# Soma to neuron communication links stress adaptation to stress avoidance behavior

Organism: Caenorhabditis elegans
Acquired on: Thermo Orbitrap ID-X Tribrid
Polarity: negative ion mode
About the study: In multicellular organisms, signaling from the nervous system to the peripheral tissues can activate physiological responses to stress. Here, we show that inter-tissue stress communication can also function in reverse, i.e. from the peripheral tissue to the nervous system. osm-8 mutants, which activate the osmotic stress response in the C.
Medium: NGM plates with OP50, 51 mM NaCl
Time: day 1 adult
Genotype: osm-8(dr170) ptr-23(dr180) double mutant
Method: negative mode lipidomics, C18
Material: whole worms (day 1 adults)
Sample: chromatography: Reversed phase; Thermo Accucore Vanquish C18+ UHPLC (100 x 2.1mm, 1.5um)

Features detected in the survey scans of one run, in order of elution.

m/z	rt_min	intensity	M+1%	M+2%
1486.0840	12.01	4.4e4	119	-
383.3161	12.01	4.3e4	-	-
808.5484	12.03	1.3e5	59	-
743.5396	12.03	8.9e4	-	-
513.2699	12.03	5.1e4	-	-
258.1425	12.03	4.9e4	-	-
381.3005	12.03	4.6e4	-	-
767.6029	12.06	5.7e4	-	-
499.3270	12.08	5.1e4	-	-
595.4575	12.08	4.8e4	-	-
485.3479	12.08	4.8e4	-	-
822.5255	12.11	2.0e5	39	-
413.2903	12.11	7.9e4	-	-
1482.0528	12.11	7.4e4	-	-
455.3373	12.11	7.0e4	-	-
311.1134	12.11	5.2e4	-	-
772.5488	12.11	4.7e4	-	-
962.6081	12.13	9.6e4	42	-
409.2954	12.13	5.9e4	-	-
784.5097	12.16	1.0e5	-	-
764.5221	12.18	2.4e5	46	-
309.1341	12.18	4.4e4	-	-
854.5900	12.21	3.1e5	57	-
437.2387	12.21	4.4e4	-	-
388.2053	12.24	5.7e4	-	-
700.3725	12.26	1.2e5	-	-
509.2595	12.26	4.8e4	-	-
612.5201	12.29	7.1e4	-	-
748.5277	12.29	6.9e4	-	-
792.5534	12.29	6.3e4	-	-
797.5126	12.29	5.4e4	-	-
273.9783	12.29	5.4e4	-	-
645.2950	12.29	5.0e4	-	-
1486.0844	12.31	1.9e5	97	50
892.6054	12.31	1.1e5	72	-
751.5273	12.31	7.4e4	-	-
778.5378	12.31	7.2e4	-	-
367.1757	12.31	4.9e4	-	-
784.5484	12.36	2.3e5	38	-
758.5326	12.36	9.0e4	-	-
816.5749	12.39	1.9e5	56	-
788.5433	12.39	1.6e5	54	-
787.5484	12.41	6.9e4	-	-
912.5931	12.44	3.3e5	61	17
657.5303	12.44	7.0e4	-	-
353.3056	12.44	5.2e4	-	-
850.5587	12.44	5.0e4	-	-
894.6210	12.46	1.8e5	56	-
676.4911	12.46	1.7e5	-	-
760.5274	12.46	1.1e5	65	-
833.5651	12.46	8.6e4	-	-
443.4100	12.46	6.0e4	-	-
302.1324	12.46	4.7e4	-	-
794.5690	12.49	1.6e5	54	-
834.5257	12.49	6.9e4	-	-
297.0468	12.49	6.1e4	-	-
404.2002	12.49	5.5e4	-	-
806.5458	12.49	4.4e4	-	-
313.0782	12.52	2.0e5	-	-
723.5197	12.52	1.6e5	50	-
806.5693	12.52	9.7e4	-	-
257.2119	12.52	5.2e4	-	-
477.3062	12.52	4.8e4	-	-
302.1688	12.52	4.8e4	-	-
543.2805	12.52	4.8e4	-	-
826.5589	12.54	9.1e4	72	-
423.4201	12.54	5.0e4	-	-
393.1760	12.54	4.7e4	-	-
551.2706	12.54	4.6e4	-	-
842.5898	12.57	2.5e5	56	-
501.2701	12.57	9.5e4	-	-
701.5118	12.57	7.7e4	-	-
389.2539	12.57	5.0e4	-	-
605.3175	12.57	5.0e4	-	-
491.2129	12.57	4.7e4	-	-
513.3064	12.57	4.6e4	-	-
469.2437	12.57	4.4e4	-	-
808.5488	12.59	2.5e5	54	-
863.5639	12.59	1.6e5	83	-
535.2757	12.59	1.3e5	-	-
792.5751	12.59	1.2e5	47	-
461.2751	12.59	1.2e5	-	-
391.1604	12.59	9.8e4	-	-
427.3060	12.59	8.4e4	-	-
273.1705	12.59	6.9e4	-	-
559.2756	12.59	6.2e4	-	-
577.2862	12.59	5.2e4	-	-
561.2549	12.59	4.8e4	-	-
453.3581	12.59	4.6e4	-	-
820.6150	12.62	1.3e5	71	-
827.5177	12.62	6.4e4	-	-
575.3433	12.62	6.2e4	-	-
289.9980	12.62	6.0e4	-	-
471.2958	12.62	5.7e4	-	-
545.3326	12.62	5.5e4	-	-
321.1916	12.62	5.2e4	-	-
349.1862	12.62	5.1e4	-	-
503.2857	12.64	1.1e5	35	-
864.6110	12.64	8.4e4	-	-
573.2911	12.64	5.7e4	-	-
509.2599	12.64	5.6e4	-	-
391.2331	12.64	5.5e4	-	-
448.2264	12.64	5.1e4	-	-
383.3162	12.64	4.8e4	-	-
469.3167	12.64	4.7e4	-	-
461.2024	12.67	1.2e5	-	-
798.5638	12.67	9.2e4	-	-
822.5258	12.69	8.9e4	-	-
713.5119	12.69	8.1e4	-	-
587.3068	12.69	4.7e4	-	-
376.2053	12.69	4.5e4	-	-
339.2172	12.69	4.4e4	-	-
962.6086	12.72	1.9e5	51	-
720.3541	12.72	1.1e5	-	-
786.5640	12.72	8.4e4	-	-
330.1636	12.74	5.9e4	-	-
467.3373	12.74	5.1e4	-	-
479.2494	12.74	4.5e4	-	-
848.5407	12.77	1.4e5	54	-
894.6213	12.79	1.8e5	56	-
860.5411	12.79	7.7e4	-	-
543.4626	12.82	2.5e5	38	-
557.2965	12.82	4.3e4	-	-
290.1323	12.84	5.1e4	-	-
337.2360	12.84	4.6e4	-	-
563.3069	12.84	4.6e4	-	-
788.5434	12.87	2.8e5	49	-
722.5122	12.87	1.4e5	-	-
760.5487	12.87	8.1e4	-	-
473.2023	12.87	6.4e4	-	-
473.3995	12.87	5.9e4	-	-
810.5257	12.90	2.7e5	47	-
415.1603	12.90	4.6e4	-	-
295.1548	12.90	4.4e4	-	-
690.5512	12.92	3.4e5	43	-
663.5332	12.92	1.4e5	-	-
748.5274	12.92	9.8e4	44	-
769.5801	12.92	9.4e4	-	-
772.5098	12.92	8.0e4	-	-
645.2949	12.92	7.3e4	-	-
787.5382	12.92	6.2e4	-	-
469.3165	12.92	4.8e4	-	-
749.5928	12.92	4.6e4	-	-
850.5953	12.95	1.7e5	63	-
834.5255	12.95	8.3e4	-	-
395.1917	12.95	5.2e4	-	-
736.5277	12.97	2.5e5	43	-
815.6606	12.97	2.5e5	51	-
760.5277	12.97	1.8e5	55	-
819.6220	13.00	3.2e5	49	-
771.5170	13.00	7.9e4	-	-
258.1061	13.00	5.8e4	-	-
474.2419	13.00	5.0e4	-	-
465.2336	13.00	4.9e4	-	-
507.2805	13.00	4.5e4	-	-
784.5113	13.02	1.8e5	36	-
859.5815	13.02	5.7e4	-	-
792.5750	13.05	1.9e5	49	-
938.6089	13.05	1.9e5	51	-
900.5927	13.05	9.1e4	-	-
742.5359	13.05	8.3e4	-	-
746.5337	13.05	7.9e4	-	-
1462.0849	13.05	6.9e4	-	-
331.2124	13.07	5.9e4	-	-
685.5617	13.07	4.6e4	-	-
501.3065	13.10	8.4e4	-	-
609.4731	13.10	6.0e4	-	-
261.1705	13.10	4.6e4	-	-
1488.0999	13.12	1.3e5	122	54
772.5485	13.12	1.1e5	66	-
881.6091	13.12	9.0e4	-	-
1459.0572	13.12	6.8e4	-	-
1458.0534	13.12	4.7e4	-	-
495.4776	13.15	2.1e5	42	-
806.5690	13.15	1.1e5	76	-
443.3009	13.17	6.0e4	-	-
297.0975	13.17	6.0e4	-	-
844.6591	13.20	7.1e4	-	-
844.5529	13.20	5.3e4	-	-
584.5257	13.20	5.2e4	-	-
705.3158	13.23	1.2e5	53	-
499.3271	13.23	4.8e4	-	-
906.6216	13.23	4.8e4	-	-
926.6087	13.25	3.0e5	53	21
718.3138	13.25	1.9e5	-	-
710.5119	13.25	8.3e4	-	-
453.3577	13.25	4.8e4	-	-
527.5039	13.28	2.8e5	36	-
699.5772	13.28	1.8e5	45	-
281.1029	13.28	4.8e4	-	-
589.2861	13.28	4.4e4	-	-
859.6501	13.30	2.7e5	52	-
685.5041	13.30	1.6e5	-	-
847.5806	13.30	7.1e4	-	-
446.2472	13.30	5.2e4	-	-
404.2002	13.30	5.1e4	-	-
766.5381	13.33	1.2e5	50	-
822.5255	13.33	9.8e4	68	-
405.2490	13.33	4.7e4	-	-
551.3071	13.33	4.3e4	-	-
725.5303	13.35	2.0e5	-	-
543.2805	13.35	5.0e4	-	-
471.2958	13.35	4.5e4	-	-
416.2002	13.35	4.5e4	-	-
448.2264	13.38	5.6e4	-	-
851.6479	13.40	2.9e5	48	-
660.4967	13.40	5.9e4	-	-
774.5642	13.40	5.4e4	-	-
449.3607	13.43	1.6e5	-	-
487.3789	13.43	7.3e4	-	-
457.4257	13.45	3.8e5	28	-
727.5272	13.45	2.3e5	-	-
543.4625	13.45	8.0e4	-	-
706.3173	13.45	5.2e4	-	-
337.2358	13.45	4.9e4	-	-
845.6360	13.45	4.9e4	-	-
437.2388	13.45	4.8e4	-	-
852.6110	13.48	2.6e5	44	-
894.6215	13.48	1.8e5	50	-
860.5409	13.48	1.3e5	-	-
479.2493	13.48	5.0e4	-	-
365.2668	13.51	7.4e4	-	-
551.2704	13.51	4.4e4	-	-
596.5255	13.53	2.1e5	34	-
782.5693	13.53	1.6e5	52	-
674.5104	13.53	1.0e5	-	-
437.3056	13.53	9.8e4	-	-
635.4885	13.53	6.2e4	-	-
950.6086	13.53	6.0e4	-	-
736.5278	13.56	2.3e5	46	-
772.5485	13.56	2.0e5	52	-
729.6241	13.56	1.7e5	38	-
698.5121	13.56	1.2e5	-	-
792.5537	13.56	1.1e5	48	-
673.5039	13.56	1.1e5	-	-
836.5411	13.58	1.5e5	44	-
716.5227	13.61	3.9e5	-	-
802.5592	13.61	3.8e5	54	14
628.5519	13.61	3.1e5	40	-
906.6214	13.61	2.1e5	65	-
744.5543	13.61	1.0e5	50	-
770.5693	13.63	4.0e5	47	-
848.5409	13.63	1.9e5	45	-
810.5639	13.63	1.5e5	55	-
776.5798	13.66	3.4e5	44	-
710.3134	13.66	2.0e5	-	-
713.2879	13.66	1.5e5	-	-
723.5197	13.66	1.1e5	-	-
952.6241	13.66	7.6e4	-	-
900.5931	13.66	5.9e4	-	-
453.4308	13.68	1.0e5	-	-
626.5359	13.71	2.8e5	47	-
566.5148	13.71	1.3e5	-	-
830.5904	13.71	5.9e4	-	-
964.6240	13.73	2.1e5	73	-
762.5430	13.73	1.8e5	-	-
774.5433	13.73	1.5e5	72	-
559.2754	13.76	6.2e4	-	-
782.5692	13.78	1.5e5	-	-
517.3014	13.78	1.1e5	-	-
493.2286	13.78	1.1e5	-	-
305.1239	13.78	8.3e4	-	-
467.3371	13.78	5.2e4	-	-
367.1757	13.78	5.2e4	-	-
339.2172	13.78	4.9e4	-	-
830.5303	13.81	3.5e5	56	-
489.2699	13.81	1.4e5	-	-
1498.0637	13.81	1.3e5	95	-
413.3267	13.81	7.8e4	-	-
390.1845	13.81	7.3e4	-	-
431.2644	13.81	7.2e4	-	-
688.5288	13.81	7.0e4	-	-
474.2859	13.81	5.3e4	-	-
605.3175	13.81	5.0e4	-	-
416.0214	13.81	5.0e4	-	-
474.2421	13.81	5.0e4	-	-
513.2699	13.81	4.7e4	-	-
373.2589	13.81	4.7e4	-	-
543.3169	13.81	4.6e4	-	-
435.1866	13.81	4.5e4	-	-
939.6638	13.83	2.6e5	50	-
1466.0580	13.83	1.6e5	-	-
662.5115	13.83	1.5e5	-	-
447.1866	13.83	7.4e4	-	-
334.1586	13.83	6.4e4	-	-
289.0927	13.83	6.0e4	-	-
416.2366	13.83	5.8e4	-	-
711.5195	13.83	5.6e4	-	-
587.3067	13.83	5.0e4	-	-
509.4570	13.83	5.0e4	-	-
525.3792	13.83	4.8e4	-	-
699.5194	13.86	2.1e5	-	-
811.6293	13.86	9.2e4	-	-
383.2434	13.86	7.7e4	-	-
563.3070	13.86	6.1e4	-	-
471.2958	13.86	5.4e4	-	-
623.4885	13.86	5.4e4	-	-
476.2577	13.86	4.9e4	-	-
520.2841	13.86	4.6e4	-	-
309.1341	13.86	4.4e4	-	-
399.2019	13.89	1.2e5	-	-
446.2472	13.89	5.2e4	-	-
577.3224	13.89	4.3e4	-	-
798.5251	13.91	2.2e5	38	-
1434.0527	13.91	1.1e5	83	-
339.1808	13.91	7.6e4	-	-
485.3115	13.91	6.6e4	-	-
395.1917	13.91	6.2e4	-	-
376.1689	13.91	6.0e4	-	-
405.2488	13.91	5.6e4	-	-
478.2371	13.91	5.5e4	-	-
290.1324	13.91	5.2e4	-	-
267.1600	13.91	5.1e4	-	-
448.2263	13.91	4.8e4	-	-
497.3843	13.91	4.8e4	-	-
288.1167	13.91	4.5e4	-	-
551.2703	13.91	4.3e4	-	-
1460.0687	13.94	3.8e5	86	35
824.5409	13.94	3.7e5	43	-
1486.0847	13.94	3.6e5	85	41
545.4570	13.94	2.3e5	30	-
519.2807	13.94	1.5e5	-	-
1490.1158	13.94	1.1e5	114	-
315.2174	13.94	7.3e4	-	-
325.2746	13.94	6.0e4	-	-
513.3062	13.94	5.7e4	-	-
381.1912	13.94	4.9e4	-	-
485.3478	13.94	4.8e4	-	-
455.3009	13.94	4.8e4	-	-
774.5642	13.96	1.9e5	50	-
798.5622	13.96	1.1e5	-	-
487.2180	13.96	7.0e4	-	-
420.2315	13.96	6.5e4	-	-
353.3056	13.96	6.3e4	-	-
257.2119	13.96	4.8e4	-	-
331.2124	13.96	4.7e4	-	-
772.5484	13.99	2.7e5	47	-
700.5263	13.99	1.9e5	-	-
790.4044	13.99	1.8e5	69	31
803.6266	13.99	1.7e5	39	-
362.1888	13.99	1.6e5	-	-
325.2018	13.99	1.0e5	-	-
371.2798	13.99	8.7e4	-	-
374.1895	13.99	8.1e4	-	-
272.1219	13.99	8.0e4	-	-
413.2539	13.99	7.1e4	-	-
469.3529	13.99	6.3e4	-	-
849.5846	13.99	5.3e4	-	-
443.3009	13.99	5.2e4	-	-
439.3423	13.99	5.1e4	-	-
459.1866	13.99	4.8e4	-	-
461.3114	13.99	4.5e4	-	-
914.6089	14.01	7.9e4	-	-
358.1947	14.01	7.1e4	-	-
762.5432	14.01	5.8e4	-	-
391.2332	14.01	5.7e4	-	-
415.1605	14.01	4.7e4	-	-
507.2804	14.01	4.6e4	-	-
577.2859	14.01	4.4e4	-	-
519.3169	14.04	5.9e4	-	-
281.1028	14.04	5.4e4	-	-
383.1704	14.06	8.8e4	-	-
462.2421	14.06	7.4e4	-	-
812.5797	14.06	7.2e4	-	-
301.1547	14.06	6.0e4	-	-
258.1061	14.06	5.3e4	-	-
598.5410	14.09	7.7e4	-	-
926.6088	14.11	2.9e5	59	21
830.5908	14.11	8.6e4	61	-
753.6239	14.11	7.1e4	-	-
427.2696	14.11	6.8e4	-	-
1008.6110	14.11	5.1e4	-	-
367.3578	14.11	4.6e4	-	-
615.5199	14.14	1.8e5	-	-
314.0096	14.14	8.0e4	-	-
847.5812	14.14	7.2e4	-	-
736.5277	14.16	3.3e5	45	-
738.5442	14.16	1.4e5	49	-
784.5849	14.16	8.0e4	-	-
715.5277	14.19	1.2e5	-	-
808.5846	14.19	9.7e4	50	-
792.5535	14.19	5.7e4	63	-
257.2395	14.19	5.5e4	-	-
848.5406	14.22	1.6e5	-	-
683.5820	14.22	6.7e4	-	-
832.5466	14.24	1.8e5	55	-
653.5718	14.24	1.7e5	42	-
728.5226	14.24	5.3e4	-	-
783.5596	14.27	1.1e5	-	-
597.4913	14.27	5.6e4	-	-
816.6195	14.29	2.6e5	52	-
915.6403	14.29	1.7e5	60	-
806.5906	14.29	1.3e5	-	-
369.1550	14.29	8.7e4	-	-
836.6128	14.29	6.2e4	-	-
621.4729	14.29	5.5e4	-	-
800.5796	14.32	3.8e5	40	-
1491.1495	14.32	1.0e5	-	-
389.1447	14.32	5.0e4	-	-
798.5254	14.34	1.6e5	48	-
